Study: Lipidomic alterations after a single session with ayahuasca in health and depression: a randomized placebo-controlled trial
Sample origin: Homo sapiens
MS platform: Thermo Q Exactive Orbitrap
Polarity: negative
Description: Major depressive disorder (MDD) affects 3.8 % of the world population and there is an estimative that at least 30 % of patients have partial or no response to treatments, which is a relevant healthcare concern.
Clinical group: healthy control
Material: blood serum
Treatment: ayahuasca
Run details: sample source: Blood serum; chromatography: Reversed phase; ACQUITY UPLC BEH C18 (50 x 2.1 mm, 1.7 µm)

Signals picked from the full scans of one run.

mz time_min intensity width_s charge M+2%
817.5792 7.95 7.7e4 7 - -
249.1497 7.95 7.2e4 16 - -
269.1397 7.95 6.8e4 7 - -
347.1712 7.95 6.7e4 12 - -
624.2361 7.97 1.9e5 24 - -
171.0200 7.97 1.0e5 15 - -
457.2447 7.97 9.4e4 10 - -
245.1031 7.97 7.2e4 10 - -
217.0138 7.98 1.7e5 6 - -
445.2431 7.98 9.4e4 15 - -
313.2385 7.98 8.5e4 21 - -
131.0614 7.98 8.4e4 16 - -
512.8379 7.98 7.5e4 13 - -
407.1869 7.98 7.5e4 19 - -
341.2700 7.98 6.9e4 16 - -
270.8988 7.98 6.2e4 6 - -
330.9472 7.99 9.9e4 8 - -
327.2542 7.99 9.7e4 28 - -
387.2028 7.99 8.2e4 87 - -
302.9989 8.00 1.1e5 10 - -
163.0401 8.00 1.1e5 10 - -
868.6075 8.00 7.6e4 11 - -
396.8774 8.00 7.4e4 6 - -
471.2624 8.00 6.6e4 7 - -
305.1609 8.01 8.7e4 5 - -
381.0331 8.01 7.0e4 8 - -
403.2333 8.01 6.7e4 21 - -
465.5681 8.03 1.2e5 10 - -
435.8608 8.03 9.3e4 7 - -
125.0432 8.03 8.4e4 88 - -
618.3239 8.03 7.1e4 5 - -
141.0231 8.04 2.3e5 12 - -
282.2523 8.04 1.3e5 25 - -
375.2028 8.04 9.8e4 30 - -
131.0713 8.04 8.9e4 10 - -
437.0257 8.04 8.3e4 15 - -
192.1394 8.04 8.2e4 21 - -
227.0925 8.04 7.4e4 7 - -
816.5766 8.05 2.6e5 6 1 -
601.3089 8.05 1.6e5 4 - -
563.2750 8.05 1.4e5 19 - -
140.9723 8.05 1.3e5 25 - -
685.6004 8.05 1.3e5 21 - -
452.0732 8.05 1.2e5 15 - -
687.3636 8.05 1.2e5 7 - -
231.0875 8.05 7.9e4 10 - -
548.2579 8.06 2.8e5 37 1 -
201.0769 8.06 1.2e5 16 - -
625.2368 8.06 1.1e5 21 - -
172.9539 8.06 9.8e4 9 - -
389.1822 8.06 9.7e4 9 - -
301.1656 8.06 9.5e4 7 - -
259.1187 8.06 8.9e4 7 - -
213.0154 8.06 8.8e4 4 - -
139.0766 8.06 8.7e4 8 - -
217.1081 8.06 8.6e4 43 - -
224.9930 8.06 8.5e4 4 - -
303.1450 8.06 8.3e4 5 - -
494.8267 8.06 7.9e4 3 - -
149.0608 8.06 7.6e4 4 - -
550.8391 8.06 6.4e4 7 - -
141.0112 8.08 2.6e5 48 - -
357.1916 8.08 1.4e5 16 - -
122.0329 8.08 1.1e5 23 - -
425.0541 8.08 1.1e5 12 - -
139.0070 8.08 9.4e4 7 - -
599.2167 8.08 8.3e4 4 - -
412.9512 8.08 7.5e4 10 - -
173.0455 8.09 1.3e5 36 - -
301.0106 8.09 1.0e5 7 - -
145.0870 8.09 8.3e4 7 - -
843.5947 8.10 3.4e5 36 - -
597.2179 8.10 2.2e5 13 - -
158.9890 8.10 1.3e5 8 - -
301.0778 8.10 1.2e5 19 - -
259.1552 8.10 1.1e5 34 - -
169.0170 8.10 9.9e4 10 - -
270.8983 8.11 1.2e5 6 - -
141.0626 8.11 1.1e5 18 - -
100.9337 8.11 7.3e4 10 - -
117.0723 8.11 6.6e4 6 - -
216.9940 8.13 1.9e5 5 - -
660.5538 8.13 1.5e5 17 - -
333.1554 8.13 1.1e5 17 - -
275.0264 8.13 9.6e4 40 - -
443.2285 8.13 8.9e4 7 - -
567.2244 8.14 2.5e5 27 - -
465.5824 8.14 1.9e5 13 - -
113.0609 8.14 1.1e5 27 - -
448.2910 8.14 9.8e4 12 - -
229.1081 8.14 8.4e4 10 - -
255.1239 8.15 1.4e5 16 - -
285.2074 8.15 1.0e5 38 - -
229.0447 8.15 9.4e4 35 - -
178.1238 8.16 1.4e5 13 - -
463.2932 8.16 1.2e5 18 - -
479.2869 8.16 1.1e5 5 - -
466.0420 8.16 9.6e4 15 - -
331.1764 8.16 9.1e4 10 - -
474.8533 8.17 1.4e5 42 - -
299.1499 8.17 1.3e5 26 - -
223.0276 8.17 9.1e4 11 - -
397.3316 8.19 1.2e5 14 - -
377.0035 8.19 1.0e5 9 - -
316.9240 8.19 8.8e4 7 - -
182.9886 8.19 8.7e4 7 - -
465.5761 8.20 3.0e5 3 - -
351.2207 8.20 2.1e5 11 - -
224.0233 8.20 1.6e5 30 - -
789.6128 8.20 1.5e5 13 - -
329.1606 8.20 1.3e5 23 - -
280.2363 8.20 1.2e5 24 - -
461.2403 8.20 1.2e5 7 - -
731.4774 8.20 1.1e5 7 - -
485.3068 8.20 1.1e5 4 - -
157.0506 8.20 1.1e5 41 - -
327.2540 8.20 1.1e5 6 - -
301.1654 8.20 1.0e5 7 - -
122.0328 8.20 1.0e5 10 - -
145.0870 8.20 8.9e4 4 - -
200.1738 8.21 1.6e5 31 - -
243.1238 8.21 1.2e5 22 - -
192.1395 8.21 1.2e5 10 - -
163.0401 8.21 1.1e5 9 - -
242.2208 8.22 2.9e5 39 - -
202.0294 8.22 2.6e5 6 - -
379.2522 8.22 2.1e5 21 - -
365.0318 8.22 1.5e5 15 - -
411.3484 8.22 1.4e5 19 - -
229.1444 8.22 1.0e5 21 - -
588.3074 8.22 9.3e4 6 - -
137.0608 8.22 6.8e4 5 - -
857.5189 8.24 2.2e5 5 1 -
300.2626 8.24 1.9e5 15 - -
775.6139 8.24 1.9e5 6 - -
565.2676 8.24 1.6e5 4 - -
463.3278 8.24 1.6e5 10 - -
257.2397 8.24 1.4e5 17 - -
227.0924 8.24 1.3e5 5 - -
485.2133 8.24 1.2e5 10 - -
449.0989 8.24 1.1e5 21 - -
186.1136 8.24 1.1e5 28 - -
245.1032 8.24 8.6e4 7 - -
433.2086 8.24 8.1e4 7 - -
174.9925 8.25 1.5e5 7 - -
833.5185 8.25 1.5e5 5 - -
241.1809 8.25 1.4e5 18 - -
319.0339 8.25 1.3e5 24 - -
216.0042 8.25 1.3e5 10 - -
155.1077 8.25 1.1e5 12 - -
341.2701 8.25 1.1e5 10 - -
159.1026 8.25 1.0e5 14 - -
287.0448 8.25 9.1e4 20 - -
194.9887 8.25 7.8e4 9 - -
465.5674 8.26 2.7e5 10 - -
173.0819 8.26 1.2e5 13 - -
495.3177 8.26 1.0e5 5 - -
126.9871 8.26 9.0e4 7 - -
246.9943 8.27 1.3e5 5 - -
217.1080 8.27 1.1e5 9 - -
621.2980 8.27 9.9e4 18 - -
289.1297 8.27 8.8e4 6 - -
492.2468 8.29 2.9e5 16 - -
681.5783 8.29 1.5e5 10 - -
431.2282 8.29 1.5e5 22 - -
598.2202 8.29 1.2e5 19 - -
525.3298 8.29 1.2e5 6 - -
475.2534 8.29 1.1e5 8 - -
391.2889 8.29 9.5e4 8 - -
294.1790 8.29 9.4e4 4 - -
125.0432 8.30 1.5e5 9 - -
401.1817 8.30 1.1e5 13 - -
312.2986 8.30 9.8e4 7 - -
314.9162 8.30 8.9e4 10 - -
595.2765 8.31 1.4e5 17 - -
257.1032 8.31 1.3e5 30 - -
209.9342 8.31 1.1e5 5 - -
429.2125 8.31 1.0e5 5 - -
317.1967 8.31 8.8e4 13 - -
253.2175 8.32 2.4e5 37 - -
717.4618 8.32 1.7e5 12 - -
176.9810 8.32 1.2e5 7 - -
216.9917 8.33 2.7e5 11 - -
271.2282 8.33 1.8e5 39 - -
228.0455 8.33 1.8e5 38 - -
378.0593 8.33 1.2e5 7 - -
141.0921 8.33 1.2e5 18 - -
215.1289 8.33 9.4e4 5 - -
845.6104 8.35 3.3e5 50 - -
298.1567 8.35 1.7e5 9 - -
168.0196 8.35 1.6e5 11 - -
139.0071 8.35 1.5e5 15 - -
817.5791 8.35 1.2e5 13 - -
592.3210 8.35 1.2e5 4 - -
299.1864 8.35 1.1e5 13 - -
305.1603 8.35 1.1e5 4 - -
397.3311 8.35 9.3e4 4 - -
141.0226 8.36 2.8e5 30 - -
407.2653 8.36 2.5e5 24 - -
466.0424 8.36 1.3e5 12 - -
